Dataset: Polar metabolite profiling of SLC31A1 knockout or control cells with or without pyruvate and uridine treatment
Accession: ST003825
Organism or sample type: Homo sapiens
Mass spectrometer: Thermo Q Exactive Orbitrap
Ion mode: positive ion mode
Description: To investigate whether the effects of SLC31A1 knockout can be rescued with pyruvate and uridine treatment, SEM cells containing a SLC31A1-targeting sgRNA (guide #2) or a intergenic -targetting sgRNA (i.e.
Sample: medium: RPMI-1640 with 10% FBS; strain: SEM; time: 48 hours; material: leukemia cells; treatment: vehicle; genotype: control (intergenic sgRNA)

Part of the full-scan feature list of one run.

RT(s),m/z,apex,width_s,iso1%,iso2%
429,140.126,7.6e4,85,-,-
429,149.044,7.2e4,22,-,-
429,334.112,6.9e4,31,-,-
429,245.052,6.8e4,15,-,-
429,420.317,6.6e4,91,-,-
429,310.175,6.2e4,15,-,-
429,146.118,5.9e4,10,-,-
429,207.124,5.6e4,43,-,-
429,170.045,5.6e4,22,-,-
429,256.175,4.6e4,13,-,-
430,130.159,2.1e5,100,-,-
430,279.070,2.1e5,70,-,-
430,263.064,1.9e5,24,-,-
430,289.072,1.9e5,30,-,-
430,116.063,1.1e5,18,-,-
430,389.122,1.0e5,31,-,-
430,499.066,9.5e4,15,-,-
430,533.130,9.4e4,18,-,-
430,179.034,8.5e4,18,-,-
430,344.057,6.7e4,24,-,-
430,177.160,5.3e4,15,-,-
430,203.055,4.9e4,18,-,-
430,127.061,4.4e4,12,-,-
432,183.029,2.0e5,27,-,-
432,326.084,8.3e4,25,-,-
432,391.122,7.8e4,28,-,-
432,515.119,7.2e4,10,-,-
432,84.064,5.9e4,7,-,-
432,133.032,5.7e4,9,-,-
432,139.039,5.7e4,19,-,-
432,187.180,5.2e4,19,-,-
432,71.012,4.6e4,13,-,-
433,319.063,2.9e5,37,-,-
433,261.060,2.6e5,37,14,31
433,367.048,2.0e5,37,-,-
433,113.023,1.3e5,24,-,-
433,155.034,1.0e5,36,-,-
433,377.086,1.0e5,18,-,-
433,369.078,9.8e4,10,-,-
433,130.123,9.7e4,34,-,-
